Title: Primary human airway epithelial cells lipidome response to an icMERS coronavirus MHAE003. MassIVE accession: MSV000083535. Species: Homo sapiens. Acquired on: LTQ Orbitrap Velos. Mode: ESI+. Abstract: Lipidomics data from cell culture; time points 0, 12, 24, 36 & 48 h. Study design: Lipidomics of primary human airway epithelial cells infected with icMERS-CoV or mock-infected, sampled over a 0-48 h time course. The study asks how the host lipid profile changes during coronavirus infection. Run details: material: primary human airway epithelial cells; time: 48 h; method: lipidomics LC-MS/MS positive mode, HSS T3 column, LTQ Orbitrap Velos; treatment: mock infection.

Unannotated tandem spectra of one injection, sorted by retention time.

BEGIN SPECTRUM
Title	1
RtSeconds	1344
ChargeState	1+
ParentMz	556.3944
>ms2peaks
104.1070=999
184.0731=178
556.3965=507
END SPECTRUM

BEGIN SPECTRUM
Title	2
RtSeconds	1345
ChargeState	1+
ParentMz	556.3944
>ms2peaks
184.2182=98
229.2673=60
314.3524=81
371.4408=306
435.4323=59
479.7410=81
493.4950=296
495.6057=106
496.5382=193
497.4899=316
498.5904=221
499.5570=56
500.3886=71
510.5887=81
511.5345=218
513.4973=77
518.5259=69
521.5643=84
537.7305=82
538.5690=442
539.5927=999
548.0229=118
END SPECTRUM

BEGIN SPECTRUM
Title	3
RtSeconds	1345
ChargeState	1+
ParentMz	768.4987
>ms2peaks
198.2320=91
202.2334=40
316.3396=43
371.3619=317
399.4077=351
406.4421=65
453.4435=963
481.5410=821
571.5070=576
599.5883=149
693.6642=213
708.6996=25
709.7673=32
721.7440=999
722.6675=43
724.0471=24
725.0947=23
736.7992=66
750.8750=70
751.8309=37
760.0189=28
END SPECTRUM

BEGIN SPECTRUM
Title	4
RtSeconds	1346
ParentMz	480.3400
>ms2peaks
181.1211=85
184.1666=36
240.1961=135
339.3923=501
367.3841=57
419.4221=66
421.4301=34
422.4304=29
424.4211=23
429.4761=22
435.4695=69
444.5139=27
445.5133=23
462.4706=999
463.4527=294
END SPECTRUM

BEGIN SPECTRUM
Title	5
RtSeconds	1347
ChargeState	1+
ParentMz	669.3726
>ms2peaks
106.9137=44
121.1011=74
123.1163=49
155.0724=40
159.1161=51
177.1629=98
179.9620=38
181.0255=171
243.1508=115
283.2639=97
285.7740=38
311.2948=117
313.1231=54
331.1301=83
369.1819=736
377.0847=53
387.1947=47
426.9102=34
433.1517=56
495.1796=37
555.2631=192
611.3248=999
END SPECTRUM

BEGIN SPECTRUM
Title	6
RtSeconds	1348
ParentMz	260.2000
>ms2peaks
60.8888=47
133.1673=79
153.1799=68
161.0220=101
172.0390=129
174.0245=139
176.9383=62
178.0417=88
179.0106=83
199.2475=128
200.2005=145
203.1333=333
207.7852=62
215.9488=266
218.7977=238
232.2654=46
239.2522=48
243.2548=999
244.0556=86
END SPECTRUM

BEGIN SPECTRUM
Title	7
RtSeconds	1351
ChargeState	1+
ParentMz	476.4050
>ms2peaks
163.1630=101
235.2971=792
236.2069=169
275.3402=246
309.3662=162
348.3798=107
355.3480=103
366.6876=252
414.8483=153
415.4857=650
416.4083=999
417.5116=400
418.6845=130
421.4406=464
432.5015=137
433.4456=540
434.4953=881
435.5155=152
444.5442=109
445.5116=310
458.5189=334
468.6965=268
END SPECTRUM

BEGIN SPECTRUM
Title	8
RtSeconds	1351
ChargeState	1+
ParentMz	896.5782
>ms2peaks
198.2379=28
216.2048=34
399.4276=109
481.5462=286
499.5352=61
581.5558=991
582.4440=40
599.6638=47
663.7537=28
682.6685=102
699.6318=649
711.9705=37
764.7520=999
765.5470=27
821.7111=114
835.6969=81
838.7931=29
853.8186=58
864.9843=78
878.4976=41
879.1888=31
879.8502=24
END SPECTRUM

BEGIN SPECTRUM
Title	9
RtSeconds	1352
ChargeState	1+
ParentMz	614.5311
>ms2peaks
415.4676=31
460.5478=45
475.5758=999
501.5924=40
502.5934=400
596.6859=21
597.6237=57
END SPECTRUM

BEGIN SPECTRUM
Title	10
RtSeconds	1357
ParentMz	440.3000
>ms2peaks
266.2838=654
267.2873=422
268.2905=999
284.2948=200
285.2985=122
286.3011=443
364.2616=32
365.2627=42
366.2674=143
384.1431=26
422.2930=219
440.3050=192
END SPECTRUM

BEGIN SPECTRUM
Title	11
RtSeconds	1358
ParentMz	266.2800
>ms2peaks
97.1114=47
113.1443=76
123.0937=134
126.1310=212
127.1269=127
156.1827=87
164.1518=109
167.9825=166
188.0802=54
192.0627=46
193.2369=87
195.2355=292
223.1180=89
248.3046=999
249.1129=415
249.7499=197
END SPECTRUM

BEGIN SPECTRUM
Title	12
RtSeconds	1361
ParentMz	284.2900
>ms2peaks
135.1815=736
138.1524=515
149.1772=306
157.0241=350
200.0851=766
223.1530=492
239.1699=999
241.2259=582
END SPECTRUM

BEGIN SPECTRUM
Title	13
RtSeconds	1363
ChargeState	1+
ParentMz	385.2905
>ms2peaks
129.0076=21
215.1143=23
217.2152=78
241.2773=53
247.2721=22
259.3212=80
324.6732=71
325.3477=78
326.3461=37
327.3360=43
329.4038=158
338.1756=59
339.4108=55
341.4146=23
343.4123=61
349.4164=96
350.3502=22
367.4552=999
368.4208=226
END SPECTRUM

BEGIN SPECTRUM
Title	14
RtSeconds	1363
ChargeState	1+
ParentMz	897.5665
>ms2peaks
116.1069=999
117.1103=206
123.1175=78
133.0857=105
166.1585=83
177.1122=70
184.0734=114
227.2010=71
295.2592=83
298.1983=105
418.2472=61
421.2083=88
500.0156=48
569.0018=50
594.8123=48
633.2308=58
686.4122=63
813.4206=70
END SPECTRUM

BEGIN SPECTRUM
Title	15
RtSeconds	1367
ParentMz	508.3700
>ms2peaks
181.0853=72
240.2846=88
241.2192=82
365.3416=31
367.4478=393
368.2037=34
396.4768=205
406.3904=273
421.4108=429
445.4648=83
447.6617=50
448.4818=143
449.5306=48
450.4658=77
451.5128=36
452.4945=54
463.4002=298
473.5530=59
489.5355=70
490.5363=955
491.4945=999
499.2525=38
END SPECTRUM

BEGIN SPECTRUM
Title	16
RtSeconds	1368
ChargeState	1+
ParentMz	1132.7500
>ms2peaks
441.4944=25
613.5453=20
807.7112=29
1072.0417=39
1115.2920=105
1116.0503=999
END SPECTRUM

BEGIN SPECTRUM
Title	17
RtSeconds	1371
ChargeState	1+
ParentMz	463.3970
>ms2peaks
98.0964=8
123.1166=8
140.1071=21
197.1506=65
309.2758=145
351.2739=401
391.3543=17
405.3347=18
419.2433=9
420.2530=19
463.4004=999
END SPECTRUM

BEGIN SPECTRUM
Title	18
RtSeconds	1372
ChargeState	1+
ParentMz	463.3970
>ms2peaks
197.1864=32
310.3377=29
351.4323=999
402.4113=30
403.4379=25
405.4766=75
407.3429=25
417.8065=23
420.4705=60
444.9215=22
446.4294=162
448.5072=24
END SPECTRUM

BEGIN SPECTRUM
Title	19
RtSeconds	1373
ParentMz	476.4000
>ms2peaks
209.2155=57
333.2378=72
363.3712=188
364.4046=999
403.4351=169
413.4821=70
415.2937=522
416.3072=61
417.4661=30
419.3652=40
420.3802=203
431.4907=189
433.3642=549
434.3256=29
440.2948=28
441.4728=84
444.5280=32
457.5405=133
458.4905=598
459.4865=800
460.5325=63
467.9735=881
END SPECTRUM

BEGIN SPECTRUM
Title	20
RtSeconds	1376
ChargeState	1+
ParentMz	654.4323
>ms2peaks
285.2047=226
309.2721=59
341.3054=999
342.1453=24
433.1551=27
434.3159=45
479.4241=29
552.6823=27
553.4678=457
578.5974=20
591.4276=23
593.7176=38
594.5750=44
596.6671=42
597.4395=27
598.4733=95
609.4833=622
618.2106=21
626.6345=26
635.8058=23
636.5798=150
637.6396=70
END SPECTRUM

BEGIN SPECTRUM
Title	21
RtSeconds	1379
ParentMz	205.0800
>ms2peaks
86.0613=59
95.1106=53
105.1076=76
109.8491=56
121.0655=578
135.1405=999
137.0004=60
150.1716=34
160.1325=79
164.1554=193
169.8041=38
END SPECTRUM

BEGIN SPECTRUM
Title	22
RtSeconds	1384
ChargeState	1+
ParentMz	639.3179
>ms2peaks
369.3724=104
433.3370=29
583.4929=295
611.5423=999
612.3015=47
621.5362=53
END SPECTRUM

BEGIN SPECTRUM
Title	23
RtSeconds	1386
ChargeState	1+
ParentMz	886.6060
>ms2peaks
283.3162=366
284.0496=28
587.5599=29
825.7706=20
869.2288=119
869.8300=999
870.5729=34
END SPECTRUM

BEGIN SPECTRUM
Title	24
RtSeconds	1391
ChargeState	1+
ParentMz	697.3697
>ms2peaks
489.4745=26
577.8067=65
598.7758=29
599.7916=176
610.7731=28
611.5970=25
623.7219=26
633.7943=23
637.6309=36
638.6193=59
639.5553=999
640.5903=56
641.6271=34
651.8146=20
652.8311=30
665.4463=32
670.4451=115
676.2705=30
678.7806=49
679.6677=220
680.6430=95
END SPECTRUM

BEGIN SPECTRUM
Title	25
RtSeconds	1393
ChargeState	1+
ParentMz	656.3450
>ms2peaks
467.5648=32
533.4277=49
535.4462=32
544.6330=56
567.8821=35
571.5426=33
579.7751=284
580.7405=999
593.7571=83
595.3617=78
596.4241=97
597.7338=78
598.7676=274
599.9016=46
600.6138=58
610.5332=117
611.6079=498
623.8109=44
624.5931=77
638.6420=247
639.7428=297
648.0434=38
END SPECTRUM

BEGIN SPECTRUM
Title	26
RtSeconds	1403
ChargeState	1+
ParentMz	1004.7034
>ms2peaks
309.3802=548
310.2283=37
335.4101=43
353.3699=88
397.4262=34
441.4717=80
485.4070=38
679.6249=47
899.8734=23
943.9235=36
987.3717=183
987.9803=999
988.6317=46
END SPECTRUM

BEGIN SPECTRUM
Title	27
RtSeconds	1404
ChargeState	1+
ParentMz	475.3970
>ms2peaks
209.1780=36
362.7787=27
363.4090=999
364.1778=95
419.4125=120
END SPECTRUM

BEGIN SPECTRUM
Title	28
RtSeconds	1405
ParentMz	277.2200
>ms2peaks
149.1510=82
151.1050=60
163.1530=160
175.1665=999
175.8338=119
193.2130=43
260.1452=35
END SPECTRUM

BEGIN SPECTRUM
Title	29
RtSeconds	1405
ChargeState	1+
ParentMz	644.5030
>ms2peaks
138.1275=31
140.1068=51
377.2537=48
378.2599=50
379.2642=23
445.3158=75
446.3186=145
460.4121=57
475.3141=21
476.3170=52
489.3776=89
490.3855=110
491.3877=14
502.3806=23
530.4484=11
531.3752=22
532.3838=475
557.4416=23
558.4438=138
583.5164=142
588.4415=15
644.5080=999
END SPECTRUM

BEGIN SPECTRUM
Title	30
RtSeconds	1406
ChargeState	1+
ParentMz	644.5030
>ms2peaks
377.3855=29
378.4037=30
379.4143=30
446.4827=24
460.5646=22
476.5065=31
489.5640=87
490.5760=74
491.5691=81
531.6745=85
532.5710=999
533.2711=58
557.7038=34
558.6492=209
583.7155=178
588.6511=48
598.7217=76
614.7126=75
626.6514=25
END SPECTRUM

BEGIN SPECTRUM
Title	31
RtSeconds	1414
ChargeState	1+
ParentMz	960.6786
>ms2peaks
397.4301=23
441.4604=63
485.5149=22
635.5994=26
900.0109=27
943.0615=127
943.9354=999
944.5806=32
END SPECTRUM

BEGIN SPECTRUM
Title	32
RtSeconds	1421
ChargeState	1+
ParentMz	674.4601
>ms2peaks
184.2363=22
527.5533=43
545.4498=495
583.5495=135
589.5878=30
600.4040=87
601.4695=999
602.4233=41
610.8281=22
614.6963=21
615.7123=24
616.6828=53
617.7426=23
629.6277=32
630.6426=22
639.6705=199
642.6187=22
655.7932=32
656.9999=362
657.6684=563
665.8385=78
END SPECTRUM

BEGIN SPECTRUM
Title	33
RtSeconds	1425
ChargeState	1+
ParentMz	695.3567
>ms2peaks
518.5723=381
525.4258=266
563.7573=226
578.5425=328
593.6177=291
594.5306=264
597.7719=516
611.6929=445
631.6920=314
632.7188=264
635.6909=241
637.7610=873
638.5579=230
639.5740=740
649.8847=278
656.9644=236
662.5810=225
663.7173=257
676.9424=340
677.6357=999
678.5273=651
687.1382=603
END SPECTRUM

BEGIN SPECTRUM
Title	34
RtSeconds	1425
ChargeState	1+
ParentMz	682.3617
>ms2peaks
393.0859=39
525.1799=153
581.2419=999
637.3045=558
END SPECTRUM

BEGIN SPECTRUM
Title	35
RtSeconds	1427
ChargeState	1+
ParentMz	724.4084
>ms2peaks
578.2183=174
600.8188=134
622.6700=176
625.7487=584
626.8550=351
637.4865=943
638.5819=263
650.8253=193
661.7947=356
665.7017=284
674.9595=145
675.8081=180
679.6228=163
681.7942=207
689.6990=253
690.7264=179
692.8616=284
705.8416=367
706.7448=999
707.7612=698
715.6075=195
716.3947=167
END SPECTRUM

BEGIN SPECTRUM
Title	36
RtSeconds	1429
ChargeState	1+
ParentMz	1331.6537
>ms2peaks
300.2856=254
408.3554=649
449.2048=312
714.3027=330
733.6958=286
751.5520=279
867.7267=630
923.6431=297
944.4652=432
982.7356=376
1013.5511=991
1045.8911=259
1069.9707=474
1076.1515=276
1141.6211=441
1183.3931=692
1218.1947=339
1273.7566=283
1295.6016=305
1306.0819=387
1314.0931=999
1316.5190=288
END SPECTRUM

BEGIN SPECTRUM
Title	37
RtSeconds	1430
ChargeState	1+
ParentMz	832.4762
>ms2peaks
195.2159=518
196.2282=999
197.2159=118
281.2148=273
355.2558=331
429.3316=207
538.7677=100
647.7942=304
659.6464=172
700.5686=158
743.8578=113
772.6095=162
783.7937=133
787.8591=125
791.6046=209
792.2528=101
795.1880=131
797.8632=138
800.7766=159
802.8824=104
814.8798=699
815.7401=211
END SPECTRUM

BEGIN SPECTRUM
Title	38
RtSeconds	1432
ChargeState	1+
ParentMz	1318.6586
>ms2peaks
339.7280=232
527.7097=387
604.3510=264
616.6964=327
736.8468=350
839.1870=221
923.5026=227
992.7117=281
1014.2178=298
1031.7341=227
1089.7395=999
1106.6217=306
1121.1240=345
1141.2245=340
1152.1389=594
1239.3613=811
1242.4023=493
1275.6979=248
1284.6333=839
1291.1359=396
1303.7661=535
1306.7646=511
END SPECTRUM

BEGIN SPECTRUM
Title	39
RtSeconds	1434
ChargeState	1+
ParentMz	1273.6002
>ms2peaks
469.3403=29
525.3868=142
581.4050=378
636.6170=30
637.5265=999
638.9523=25
END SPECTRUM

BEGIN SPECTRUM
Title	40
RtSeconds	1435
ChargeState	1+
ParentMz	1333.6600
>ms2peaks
415.8370=136
429.9926=91
823.3751=232
854.8757=156
895.0012=87
951.3008=102
970.1556=93
1011.0833=115
1034.3475=113
1054.9585=243
1072.9185=92
1162.1213=110
1170.8983=133
1175.7888=120
1210.6295=206
1222.5652=120
1223.9413=93
1263.2385=113
1276.2781=88
1298.0807=158
1307.7422=999
1330.3092=104
END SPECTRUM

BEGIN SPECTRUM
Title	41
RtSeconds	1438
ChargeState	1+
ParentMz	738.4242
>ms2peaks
233.2673=59
431.1925=44
432.9840=41
488.3395=43
553.8858=60
615.6417=39
623.6625=71
637.5457=381
638.5229=308
639.6100=999
659.5978=48
660.6278=79
667.6718=86
675.7809=127
681.1052=63
682.3486=72
693.8512=86
704.8171=76
713.7518=92
720.3931=292
721.2532=68
721.8582=190
END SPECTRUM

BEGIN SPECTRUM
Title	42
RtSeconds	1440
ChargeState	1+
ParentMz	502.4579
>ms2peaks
140.1497=55
251.2491=32
363.4240=518
389.4753=80
390.4272=999
391.1839=69
485.5081=21
END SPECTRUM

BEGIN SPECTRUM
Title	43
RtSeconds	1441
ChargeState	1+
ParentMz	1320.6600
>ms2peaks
483.8177=199
656.0787=533
663.8634=377
683.8038=229
721.3834=204
798.0598=379
874.6261=477
891.8009=332
936.0626=443
977.2620=212
1002.1466=216
1003.0193=999
1092.9021=233
1100.5360=194
1105.5757=251
1114.0226=359
1166.2500=213
1269.7262=401
1281.2609=367
1286.7555=273
1293.5201=735
1311.3308=332
END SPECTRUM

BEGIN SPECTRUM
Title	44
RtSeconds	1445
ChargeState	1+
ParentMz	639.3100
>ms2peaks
337.0238=22
338.0267=31
393.0860=34
394.0897=75
395.0920=60
471.1223=27
525.1750=29
526.1836=130
527.1860=291
582.2457=223
583.2489=999
639.3116=172
END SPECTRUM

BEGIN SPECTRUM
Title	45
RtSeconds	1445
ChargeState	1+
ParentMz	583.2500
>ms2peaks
147.1168=56
148.1201=37
239.0467=53
240.0501=45
295.1093=27
296.1126=29
337.0238=261
338.0270=181
339.0283=49
393.0863=311
394.0895=377
395.0914=106
469.1181=59
470.1208=190
471.1229=55
525.1806=146
526.1836=999
527.1859=351
583.2490=522
END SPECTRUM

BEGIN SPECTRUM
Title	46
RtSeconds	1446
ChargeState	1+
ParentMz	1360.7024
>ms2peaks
472.9278=303
709.5329=353
736.0315=181
779.6129=364
825.0996=226
848.1329=203
924.0917=204
953.0931=177
1014.4409=286
1042.7327=570
1098.9579=195
1102.3109=241
1139.7874=562
1207.9657=611
1223.6813=192
1230.4921=182
1236.4076=174
1286.2068=999
1295.4282=229
1297.1010=246
1318.0085=343
1322.2535=209
END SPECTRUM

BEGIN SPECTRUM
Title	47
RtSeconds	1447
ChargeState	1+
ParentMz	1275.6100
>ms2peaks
337.2303=21
470.4344=26
525.3427=183
526.3657=111
527.4294=76
581.4869=219
582.5520=341
583.5366=262
637.5597=755
638.5603=999
639.5460=480
1246.8772=22
END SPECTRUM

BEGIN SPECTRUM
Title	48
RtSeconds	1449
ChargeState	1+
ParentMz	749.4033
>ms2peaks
371.1725=191
440.4151=98
561.6992=152
594.8096=538
595.6295=100
608.7931=123
630.0862=269
636.6584=312
637.6905=197
639.1381=98
651.8390=206
691.7673=108
692.7581=219
703.9485=353
706.8303=138
713.8745=128
714.7769=117
725.0034=254
726.5231=137
727.6531=160
731.8336=999
732.7728=108
END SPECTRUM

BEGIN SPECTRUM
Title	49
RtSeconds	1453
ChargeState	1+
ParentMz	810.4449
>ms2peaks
208.1134=257
573.7081=117
627.8853=121
659.6360=167
660.4811=239
712.7517=141
723.8011=466
725.7720=117
735.5446=115
746.6741=144
747.7886=124
748.7185=123
750.5046=590
751.6917=449
752.8594=216
765.6697=257
767.9719=163
769.7422=180
778.8616=137
792.8986=999
793.9324=932
799.6213=173
END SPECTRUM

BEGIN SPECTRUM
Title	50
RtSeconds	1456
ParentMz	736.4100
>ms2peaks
184.1977=30
594.7359=32
595.6626=34
637.5444=999
646.5281=21
676.6569=32
679.2491=27
680.3176=20
701.8422=28
704.7266=22
718.7534=73
719.6775=67
END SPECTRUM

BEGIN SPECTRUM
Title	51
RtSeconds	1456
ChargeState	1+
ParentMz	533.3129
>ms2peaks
95.0847=93
119.1216=55
120.0062=53
123.1172=75
185.8577=58
232.0188=54
295.2628=55
302.3072=73
303.2338=67
352.9720=64
377.3022=340
378.3051=325
392.3236=503
408.2258=70
419.2997=298
420.3043=999
421.3091=198
448.4960=56
473.3001=136
525.1609=210
526.1540=98
END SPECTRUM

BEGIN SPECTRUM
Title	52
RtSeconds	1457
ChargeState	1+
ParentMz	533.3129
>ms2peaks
265.3115=30
355.3783=25
377.4073=105
391.4365=166
392.4610=415
393.4169=25
419.4800=231
420.5104=999
445.3113=24
459.5374=51
471.5243=27
473.4759=82
475.5591=78
476.3902=27
477.5424=47
497.4436=57
514.5441=181
515.6143=471
516.5530=55
517.5831=24
518.5616=26
525.1329=74
END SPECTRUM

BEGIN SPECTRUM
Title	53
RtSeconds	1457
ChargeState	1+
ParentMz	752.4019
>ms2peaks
255.2387=851
309.3192=235
390.3944=276
597.5894=169
611.7770=236
639.5447=199
653.6505=238
654.9008=325
660.4948=213
667.6506=224
689.5526=207
691.8604=168
693.5244=409
694.5912=232
697.4052=193
709.8401=199
717.6392=166
720.6953=168
734.0597=252
734.8397=654
735.6727=863
744.2825=999
END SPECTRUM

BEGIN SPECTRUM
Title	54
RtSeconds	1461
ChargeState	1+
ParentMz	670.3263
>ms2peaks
116.9676=321
181.0261=233
195.0356=999
196.0382=244
283.1100=180
283.2634=960
313.1199=296
331.1314=162
332.1342=129
369.1832=534
370.1867=787
388.1928=287
433.1545=280
434.1566=417
437.4178=125
513.4869=147
526.1625=175
544.7575=131
555.3804=190
558.2107=398
614.2715=702
670.3240=433
END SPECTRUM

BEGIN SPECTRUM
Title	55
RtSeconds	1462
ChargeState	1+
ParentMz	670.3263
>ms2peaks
196.2373=70
558.5823=23
571.7785=37
584.6843=20
593.8089=25
594.9372=24
596.8605=47
597.4913=532
607.7166=24
609.5366=29
610.6477=33
611.8105=42
613.4319=310
614.4868=405
634.6523=25
635.7819=28
638.6489=78
639.6794=47
640.5589=273
651.8027=30
653.4478=999
654.5753=25
END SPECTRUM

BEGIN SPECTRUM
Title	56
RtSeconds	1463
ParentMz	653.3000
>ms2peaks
205.1578=69
369.1826=82
393.0855=74
485.1112=46
541.1733=403
564.4152=20
565.4175=104
566.4227=25
594.4270=37
595.4252=31
597.2349=999
653.2919=261
END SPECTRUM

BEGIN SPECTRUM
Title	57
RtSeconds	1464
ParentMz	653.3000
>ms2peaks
541.3704=104
564.6227=29
565.6340=162
566.6261=36
594.6352=50
595.6369=37
597.4420=999
598.0921=44
635.6802=25
END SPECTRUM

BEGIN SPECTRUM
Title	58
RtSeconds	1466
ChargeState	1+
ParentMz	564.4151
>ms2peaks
480.5552=999
481.5823=27
508.5527=415
546.6123=49
END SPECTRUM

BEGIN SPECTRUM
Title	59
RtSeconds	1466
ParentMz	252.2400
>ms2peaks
153.1951=357
180.9081=112
195.8423=999
196.8374=51
END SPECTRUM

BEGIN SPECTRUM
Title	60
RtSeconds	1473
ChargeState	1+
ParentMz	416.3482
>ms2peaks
216.1019=49
296.8777=49
312.2616=61
313.3134=50
316.2932=46
337.7165=44
339.4022=68
354.4197=57
357.4044=103
361.4101=60
369.6599=50
371.4137=172
372.3363=71
374.3539=51
386.8824=46
399.4592=999
END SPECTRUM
